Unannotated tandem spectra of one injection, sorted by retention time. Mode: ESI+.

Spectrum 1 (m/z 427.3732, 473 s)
mz, Rel. Int.
101.0586, 470
111.0428, 999
129.0531, 653
147.0633, 82
158.8742, 17
260.9740, 19
269.2065, 43
299.9539, 17
427.3706, 22

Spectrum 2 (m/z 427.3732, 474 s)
mz, Rel. Int.
111.0806, 33
129.0360, 150
141.1195, 18
269.1803, 999
287.2736, 286
315.1945, 10
367.2863, 36
369.2090, 15
409.1836, 33
410.2329, 50

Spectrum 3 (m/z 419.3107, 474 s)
mz, Rel. Int.
93.0414, 58
110.0212, 70
113.0588, 108
149.0216, 999
166.9692, 63
245.0889, 114
260.9641, 62
260.9865, 51
278.8273, 55
381.0868, 64
382.7517, 52

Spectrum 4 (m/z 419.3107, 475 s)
mz, Rel. Int.
85.1085, 147
127.0466, 638
149.0840, 213
167.0210, 39
201.0803, 13
247.0724, 15
261.1866, 15
273.2404, 14
275.0931, 999
275.8507, 14
278.2644, 17
285.1530, 21
293.1561, 424
297.1693, 22
301.2518, 54
303.0733, 14
307.3533, 19
317.2906, 13
321.3398, 24
323.2027, 16
335.1030, 37
337.3065, 18
343.0381, 25
359.1198, 116
359.9548, 28
361.0771, 40
373.2686, 26
374.1832, 22
375.1071, 27
375.7823, 13
377.0450, 18
381.2739, 13
383.8424, 22
401.1099, 196
402.3207, 106
403.2832, 27

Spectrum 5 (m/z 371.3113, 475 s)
mz, Rel. Int.
101.0586, 176
105.0326, 24
111.0429, 469
111.8923, 14
113.1076, 14
116.9666, 191
120.9806, 24
128.8325, 14
129.0531, 409
133.0839, 28
138.9906, 43
147.0633, 88
154.8838, 13
159.0124, 26
195.0336, 999
228.9980, 13
236.2834, 14
244.9570, 22
252.9516, 14
268.2603, 333
268.9467, 87
269.1265, 181
285.0065, 58
310.9936, 49
329.0037, 67
335.0078, 14
348.8878, 13
355.0663, 41
361.9592, 45

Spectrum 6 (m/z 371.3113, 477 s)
mz, Rel. Int.
101.1380, 11
111.0175, 44
128.9881, 219
146.9606, 185
241.2360, 260
259.1552, 999
268.2500, 86
269.1190, 40
271.1404, 21
281.2313, 11
283.1164, 20
299.2280, 13
311.1813, 19
313.2689, 23
329.0679, 67
335.1433, 10
353.1570, 90
354.1686, 35
355.0708, 130

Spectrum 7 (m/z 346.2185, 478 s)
mz, Rel. Int.
113.0506, 589
147.1880, 31
171.1076, 45
220.2175, 16
225.1703, 20
227.2138, 28
228.1888, 81
229.1208, 91
236.9132, 17
241.1315, 26
242.2838, 18
243.1960, 46
245.1820, 29
246.1397, 36
253.1246, 28
265.1323, 16
266.1594, 31
271.1788, 29
273.9432, 21
276.2503, 27
283.2532, 95
286.0350, 29
287.0454, 53
288.0712, 36
293.0451, 17
298.0450, 40
301.1934, 999
302.1665, 23
303.3111, 46
304.2336, 56
304.8506, 22
307.8488, 23
311.2114, 96
328.2128, 300
329.2621, 730
329.8949, 20

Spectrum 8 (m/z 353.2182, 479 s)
mz, Rel. Int.
153.1818, 14
162.1050, 706
163.0211, 18
190.1358, 17
193.1786, 12
195.1765, 10
205.1878, 10
209.2329, 10
225.2244, 13
231.0738, 10
233.2488, 16
241.2336, 22
244.1905, 199
255.1089, 11
265.2373, 19
279.3115, 28
289.2275, 18
290.2554, 17
291.1416, 15
293.3087, 53
294.1761, 21
295.1301, 18
297.2317, 16
307.1640, 47
309.2350, 15
311.0808, 33
311.9944, 31
317.3717, 12
321.0702, 13
322.2181, 41
334.2217, 14
335.2583, 999
336.3186, 47

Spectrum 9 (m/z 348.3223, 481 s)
mz, Rel. Int.
111.0980, 58
113.0496, 93
159.2035, 61
193.1455, 59
194.9773, 79
203.1334, 53
207.1552, 86
226.2178, 54
230.1119, 70
231.2104, 49
235.1426, 51
240.1905, 61
246.2634, 60
250.8746, 60
256.2798, 712
257.3187, 105
259.1134, 63
261.1196, 57
262.9879, 207
271.1468, 88
272.8978, 68
278.1627, 97
280.2129, 50
285.1118, 294
285.9511, 72
288.0199, 386
290.1672, 56
292.2711, 126
303.1660, 210
307.0610, 67
313.1711, 134
320.1407, 165
320.9757, 109
330.0519, 853
331.2029, 999
339.8242, 135

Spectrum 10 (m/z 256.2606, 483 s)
mz, Rel. Int.
96.0143, 14
105.0557, 17
111.1359, 49
122.0261, 24
125.0604, 34
128.0888, 24
156.1916, 13
158.1198, 32
159.1857, 107
161.0041, 59
169.0611, 19
182.1171, 30
193.1100, 44
196.1484, 39
197.0085, 21
203.2151, 17
210.1788, 26
211.1934, 49
212.0987, 58
214.0280, 54
214.9423, 43
220.1845, 161
221.2081, 83
224.2506, 23
228.1844, 29
238.1425, 847
239.1080, 999
240.0802, 71

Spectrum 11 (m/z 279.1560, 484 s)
mz, Rel. Int.
121.0581, 15
143.0869, 27
145.0009, 12
147.0209, 34
149.0064, 178
153.0513, 14
159.1353, 53
161.0285, 24
163.1261, 41
165.1293, 10
167.0574, 163
169.0983, 27
179.1984, 22
185.0198, 24
187.1788, 16
191.9561, 17
193.2026, 27
203.7649, 42
205.0233, 999
209.1537, 23
218.9211, 54
221.1534, 19
223.2027, 35
237.8653, 29
243.2597, 99
248.9388, 22
251.0721, 18
252.1157, 45
261.2581, 419
262.1752, 47

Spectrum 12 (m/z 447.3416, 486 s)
mz, Rel. Int.
141.1410, 706
149.0240, 108
164.1145, 38
167.0595, 91
179.0020, 34
193.0999, 43
250.1875, 34
258.2522, 66
275.1869, 42
289.1339, 896
293.3581, 33
297.1113, 50
305.1466, 53
307.2463, 768
317.3240, 53
328.1356, 115
331.2258, 34
333.1431, 37
344.2484, 67
345.1033, 30
348.9847, 31
364.9677, 59
386.4573, 56
387.0841, 156
393.3528, 52
397.1219, 41
403.0022, 37
403.9475, 73
406.0308, 33
411.0983, 87
412.4412, 63
419.2730, 128
429.3704, 999
430.3431, 237
431.1668, 626
438.7078, 213

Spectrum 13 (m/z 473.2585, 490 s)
mz, Rel. Int.
123.1622, 91
139.0254, 122
159.1899, 99
211.0880, 75
244.2529, 79
283.1384, 109
311.1981, 99
321.1255, 124
327.0871, 122
341.2778, 100
357.1748, 152
383.3993, 145
384.0670, 92
388.2231, 390
388.9332, 108
395.3265, 97
398.4669, 144
409.9204, 74
411.3122, 94
412.6619, 228
413.3369, 237
414.0036, 121
415.2712, 495
420.4578, 87
427.4427, 84
428.1989, 215
429.1587, 186
431.2389, 142
432.0740, 263
436.2833, 82
437.2889, 467
438.4459, 148
455.0361, 999
456.0606, 508
457.2088, 85
464.3141, 458

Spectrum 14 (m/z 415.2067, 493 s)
mz, Rel. Int.
91.0713, 31
117.1501, 16
119.0387, 999
127.0617, 55
133.1022, 53
151.1562, 12
194.1564, 15
247.1268, 44
249.0631, 20
251.1006, 19
259.1405, 35
277.1428, 77
279.1276, 51
295.1453, 379
299.2415, 27
302.1685, 12
318.2493, 11
327.2727, 11
341.2198, 25
354.2260, 34
355.1928, 23
357.2562, 15
365.7146, 11
376.9961, 11
379.2155, 12
387.2030, 15
388.2151, 13
392.8786, 12
397.1671, 189
398.1056, 23
406.4368, 15

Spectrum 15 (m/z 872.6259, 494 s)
mz, Rel. Int.
288.1661, 11
293.1372, 14
465.2738, 14
566.1747, 14
569.2584, 20
577.4594, 21
584.3393, 15
587.2184, 28
588.1956, 60
590.3470, 31
630.8416, 36
637.9528, 21
686.6991, 18
687.6008, 999
688.3464, 15
762.7108, 12
774.6483, 17
783.6080, 11
785.5148, 149
786.6699, 34
787.6188, 30
796.4375, 16
810.3208, 38
812.6045, 20
819.8403, 11
828.6501, 11
836.2908, 17
837.5581, 17
838.7983, 25
854.1814, 34
855.3577, 53
856.6528, 10
863.6163, 33
872.6357, 106

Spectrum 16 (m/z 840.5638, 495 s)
mz, Rel. Int.
107.0902, 29
110.0199, 29
118.0538, 28
120.9644, 117
195.1971, 25
207.9954, 999
261.9588, 26
338.7530, 26
351.1497, 29
415.8790, 26
421.6937, 25
516.7613, 24
633.5725, 208
655.5541, 121
711.5964, 27
753.4608, 33

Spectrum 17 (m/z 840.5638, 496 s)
mz, Rel. Int.
207.9642, 216
284.2053, 20
297.2899, 10
341.1512, 27
389.3661, 24
421.1558, 19
463.2081, 11
497.7513, 12
523.3387, 18
571.8927, 12
584.1180, 10
587.2646, 25
631.6648, 17
633.6519, 170
655.5991, 999
656.2081, 23
657.3217, 13
698.8828, 17
713.1350, 19
725.5077, 15
739.0697, 27
742.7012, 138
753.6295, 407
755.0548, 23
757.3628, 11
777.1979, 27
778.4709, 13
780.6522, 15
781.2839, 15
782.6812, 44
796.6935, 28
804.6555, 34
805.3588, 34
812.8405, 26
822.4651, 49
834.3297, 58

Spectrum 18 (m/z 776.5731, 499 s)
mz, Rel. Int.
177.0643, 10
184.0271, 18
294.1085, 14
392.3020, 36
395.9825, 21
430.1348, 30
437.2313, 13
463.1019, 39
493.0005, 13
496.3254, 31
546.2112, 31
576.3638, 11
577.7935, 19
588.2641, 11
589.2197, 11
591.6571, 999
621.8021, 51
631.3992, 23
637.9877, 31
654.9434, 34
659.2059, 14
668.9011, 43
674.4791, 17
676.0698, 30
682.8953, 18
716.3004, 53
719.4207, 46
733.4774, 15
738.7340, 14
741.2139, 58
758.3475, 133
759.5243, 111

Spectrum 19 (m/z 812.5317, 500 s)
mz, Rel. Int.
208.0386, 725
208.8837, 22
441.3288, 26
443.3005, 27
454.2744, 39
456.2637, 16
512.2632, 15
528.3407, 20
547.6359, 15
548.4513, 36
591.7060, 10
603.7083, 12
605.5657, 881
606.1801, 41
627.5883, 769
633.3813, 14
645.7156, 86
684.3560, 14
691.8500, 11
714.6061, 296
725.5292, 999
776.3114, 12
794.2679, 37

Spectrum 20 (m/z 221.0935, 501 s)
mz, Rel. Int.
93.0651, 45
107.1428, 78
123.0939, 86
125.1206, 65
129.1159, 60
133.1722, 142
139.1670, 73
143.0597, 36
146.8239, 123
151.0822, 70
163.1090, 248
165.0528, 293
175.2202, 238
179.9856, 288
185.1818, 224
193.0804, 244
203.2299, 999
204.0976, 92

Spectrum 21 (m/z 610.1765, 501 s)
mz, Rel. Int.
123.0228, 13
133.0987, 14
147.1151, 121
149.0428, 95
150.0416, 23
151.0133, 18
163.0125, 64
189.1622, 23
211.8291, 16
221.0815, 117
222.0821, 45
239.0426, 38
239.0916, 42
240.0934, 23
260.9879, 37
267.9973, 20
281.0477, 49
282.0480, 49
285.0056, 88
286.0067, 56
295.1058, 52
299.0582, 71
300.0595, 52
301.7452, 14
347.2117, 12
355.0660, 270
356.0662, 406
392.9837, 59
393.0349, 12
401.9814, 46
410.0228, 12
422.9953, 999
499.0246, 94
525.0773, 37
555.0873, 959
562.1754, 15

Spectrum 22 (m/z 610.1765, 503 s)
mz, Rel. Int.
157.0051, 10
221.1312, 21
222.1384, 14
267.1486, 18
282.0562, 37
341.1936, 11
355.0788, 454
356.1086, 573
369.4565, 10
371.1302, 23
372.1258, 34
423.0804, 14
430.4462, 11
526.1459, 18
548.1332, 11
551.1395, 17
555.1883, 999
556.0179, 29
566.9499, 20
578.1583, 35
579.2224, 17
581.2259, 18
583.9843, 14
593.1549, 72
594.2012, 52

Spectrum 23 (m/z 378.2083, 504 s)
mz, Rel. Int.
79.0928, 69
115.0381, 102
141.0051, 142
155.0727, 81
156.1104, 67
181.0832, 79
189.1275, 82
219.9629, 62
221.0210, 70
231.0008, 118
249.0577, 102
258.2102, 95
262.1877, 160
266.2298, 124
268.2193, 67
287.0303, 80
290.0034, 115
293.0331, 122
296.9200, 112
301.3210, 100
304.1911, 110
315.1509, 76
317.7363, 240
321.0440, 99
331.0851, 74
333.2155, 102
334.1339, 90
337.2767, 64
342.2718, 70
346.1543, 173
350.0060, 67
351.0075, 71
355.0481, 103
360.1318, 999
361.1862, 799
369.2357, 86

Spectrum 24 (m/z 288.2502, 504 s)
mz, Rel. Int.
106.0851, 999
177.0653, 36
178.0685, 115
226.2125, 10
227.1975, 305
265.9385, 16
270.2395, 44
288.2479, 469

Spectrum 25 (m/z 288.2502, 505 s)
mz, Rel. Int.
88.0585, 83
106.0679, 999
125.0253, 15
136.1770, 18
176.9471, 24
178.1598, 46
218.0268, 21
225.2500, 24
226.2703, 31
227.1026, 344
227.9488, 11
229.0036, 25
270.1479, 217
271.1299, 133

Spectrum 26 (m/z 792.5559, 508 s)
mz, Rel. Int.
244.8617, 30
351.1978, 23
377.2634, 17
399.0929, 33
408.7035, 58
425.1985, 19
439.2961, 46
478.3192, 31
510.4634, 21
541.8221, 11
563.4031, 19
590.2468, 50
605.4751, 107
606.5320, 312
607.6299, 999
608.8439, 23
630.4640, 14
650.2811, 19
652.2115, 20
655.2707, 35
670.9473, 60
684.2341, 34
694.6926, 99
705.6497, 574
707.7451, 90
718.3138, 17
719.9821, 20
721.8806, 26
748.2333, 173
749.1239, 18
756.6240, 19
757.4512, 75
766.2285, 73
770.6438, 13
774.4738, 135
775.5999, 307

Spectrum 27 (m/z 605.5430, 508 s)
mz, Rel. Int.
93.0689, 81
95.0845, 641
97.1001, 331
99.0802, 16
101.1379, 15
106.8953, 14
107.0841, 89
108.0873, 15
109.0999, 489
111.0793, 16
111.1158, 186
121.0998, 266
123.1154, 248
125.1314, 30
128.9506, 15
135.1153, 292
137.1307, 104
139.1105, 19
149.1305, 137
151.1465, 56
153.1259, 52
163.1464, 34
165.1613, 57
167.1416, 16
247.2390, 115
249.2520, 20
254.8966, 14
265.2495, 254
267.2644, 64
356.0210, 15
378.0023, 14
467.9194, 14
475.4907, 15
547.1143, 14
549.3094, 16
605.5425, 999

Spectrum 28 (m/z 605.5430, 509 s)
mz, Rel. Int.
149.1685, 73
163.0967, 127
237.0997, 65
247.2058, 223
248.1103, 66
249.2713, 125
265.2762, 999
267.2729, 344
268.2003, 107
303.2109, 80
321.3587, 184
355.4178, 96
400.1255, 70
417.3532, 85
424.3708, 99
433.0907, 65
473.1869, 81
475.1110, 107
489.8092, 75
523.8149, 155
531.6381, 170
534.5076, 88
542.7487, 97
543.6589, 100
545.1396, 443
546.1306, 99
547.2880, 658
547.9434, 75
560.5568, 107
564.7264, 144
570.2531, 113
575.2194, 75
578.0850, 65
587.2772, 435
588.2632, 381
597.5857, 93

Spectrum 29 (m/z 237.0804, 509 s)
mz, Rel. Int.
105.0323, 22
116.9667, 870
134.9770, 110
152.9872, 29
191.0830, 45
195.0336, 999
209.0934, 38
219.0777, 32
227.9225, 32

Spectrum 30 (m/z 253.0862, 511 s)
mz, Rel. Int.
91.0531, 15
95.0844, 22
105.0323, 84
108.9253, 36
109.0998, 13
115.0529, 16
116.9666, 30
121.0633, 101
131.0838, 17
133.0632, 999
147.0787, 17
150.9538, 10
168.9820, 42
175.0729, 19
193.0986, 14
195.0336, 13
229.9206, 107
235.1090, 54
239.9156, 35

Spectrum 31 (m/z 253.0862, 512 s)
mz, Rel. Int.
59.0865, 104
85.1107, 32
97.1067, 16
99.0967, 13
105.0853, 30
127.0087, 16
133.0257, 191
137.1040, 43
141.0730, 12
151.1310, 47
165.1606, 35
169.0398, 37
171.0853, 26
174.9906, 50
177.1027, 66
181.2161, 11
183.1676, 12
193.0824, 230
195.0376, 280
197.1640, 69
199.1449, 23
207.2321, 121
211.0755, 291
217.1248, 243
221.0915, 18
225.1944, 20
233.7859, 15
235.1203, 999
236.0407, 47

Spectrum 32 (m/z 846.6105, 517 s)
mz, Rel. Int.
297.9457, 16
310.3309, 15
397.8478, 23
413.0959, 11
471.2853, 12
475.2304, 27
481.2782, 17
562.2794, 92
564.1869, 186
566.1804, 16
588.0313, 27
590.3027, 14
605.5853, 49
627.8044, 14
639.6400, 19
659.6306, 14
661.6077, 999
662.2106, 15
679.7035, 13
726.4683, 21
737.3832, 25
745.2629, 19
748.6752, 52
759.4160, 117
761.0807, 17
774.0825, 12
783.1344, 17
786.5294, 22
789.2451, 25
803.2061, 17
804.0394, 26
820.3907, 13
825.5695, 13
827.8363, 15
828.6008, 80
829.8173, 26

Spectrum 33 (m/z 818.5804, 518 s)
mz, Rel. Int.
207.9300, 13
305.3281, 11
429.1936, 17
504.3342, 11
508.4356, 17
551.8803, 18
572.5930, 10
609.6082, 10
633.5476, 999
634.7301, 22
645.3910, 11
653.3713, 12
671.3555, 23
677.5728, 11
718.2808, 17
729.3934, 73
730.8484, 13
731.4630, 175
732.5051, 15
734.3270, 13
758.3560, 25
760.1626, 14
765.6240, 16
774.2074, 20
776.3538, 37
780.4518, 23
783.3820, 267
800.4353, 69
801.7109, 22

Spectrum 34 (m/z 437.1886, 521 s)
mz, Rel. Int.
98.9832, 186
100.9879, 8
118.0159, 6
184.1055, 5
210.9477, 39
212.9445, 22
303.1171, 12
303.1523, 12
437.1879, 999

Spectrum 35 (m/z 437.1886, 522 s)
mz, Rel. Int.
129.1084, 38
175.0260, 21
179.1841, 21
196.9565, 41
207.0055, 29
210.9144, 159
212.9756, 179
225.2470, 34
249.0915, 29
255.1223, 33
261.1469, 30
269.1172, 38
287.9685, 33
315.0835, 51
317.1176, 21
322.9052, 739
323.9774, 33
324.8761, 999
327.0337, 102
327.8369, 19
349.2524, 51
352.1363, 34
353.1200, 41
363.3913, 52
377.0779, 194
377.9505, 22
378.9915, 38
392.0702, 179
392.9689, 78
394.3076, 33
395.3097, 85
396.1057, 62
401.2999, 88
409.1832, 51
419.3131, 482
420.2389, 160

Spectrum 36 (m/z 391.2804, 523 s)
mz, Rel. Int.
149.0215, 999
161.0347, 15
167.0318, 79
239.0437, 12
335.0403, 181

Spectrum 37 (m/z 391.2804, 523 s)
mz, Rel. Int.
71.0948, 83
113.0539, 312
148.9620, 999
166.9392, 212
260.1934, 38
261.0620, 265
277.1003, 12
279.0820, 999
335.1128, 13
373.1270, 65
374.1966, 11
391.2775, 22

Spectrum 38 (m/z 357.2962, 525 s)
mz, Rel. Int.
95.0847, 34
105.0325, 112
105.0695, 17
109.1002, 31
115.0378, 480
121.1002, 29
135.1153, 25
149.1319, 29
161.1303, 37
175.1458, 35
177.1611, 23
187.1446, 21
195.1370, 26
209.9126, 42
213.1570, 36
215.1768, 26
221.1508, 37
227.9227, 247
235.1663, 30
237.0879, 22
237.9185, 48
245.1827, 22
247.1671, 52
261.1816, 55
265.9374, 31
266.0241, 15
267.9646, 267
268.9675, 20
276.8114, 30
279.9556, 31
286.8141, 26
287.0028, 47
316.8547, 999
317.8569, 47
326.8501, 279
341.0120, 27

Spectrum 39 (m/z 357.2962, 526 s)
mz, Rel. Int.
87.1084, 16
113.1090, 114
115.0495, 348
121.0955, 12
132.9424, 215
195.1007, 12
207.0839, 14
209.0866, 18
221.1421, 53
227.0754, 220
235.0379, 14
235.7792, 21
237.0899, 21
243.2537, 33
245.0802, 999
247.1152, 21
249.1967, 18
257.1470, 12
261.0669, 21
275.1701, 49
280.8434, 14
283.3186, 31
285.0470, 16
293.9785, 14
297.0942, 34
298.0378, 14
313.0031, 19
315.1431, 18
316.0609, 16
316.8919, 25
321.1994, 25
322.1021, 17
339.1183, 253
340.1161, 94
341.0590, 124
348.6824, 13

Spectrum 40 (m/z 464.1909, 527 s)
mz, Rel. Int.
123.9646, 163
123.9678, 152
157.1542, 157
171.1358, 999
183.0882, 183
187.7910, 206
223.0214, 156
247.0750, 191
248.9923, 159
335.0000, 221
375.4398, 192
391.1028, 584
394.2518, 218
395.3730, 169
404.4489, 184
408.0997, 463
444.3145, 189

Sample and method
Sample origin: Homo sapiens
Mass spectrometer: LTQ Orbitrap Velos
Preparation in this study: MPLEx chloroform/methanol extraction of cell monolayers; lipid (organic) phase analysed by LC-MS/MS on an LTQ Orbitrap Velos, positive mode, C18 (HSST3) column.
Method: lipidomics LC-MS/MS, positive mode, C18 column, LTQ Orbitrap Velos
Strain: Calu-3
Extract: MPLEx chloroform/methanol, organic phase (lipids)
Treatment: mock infection
Time: 48 h
Material: cultured lung cells, lipid extract
Data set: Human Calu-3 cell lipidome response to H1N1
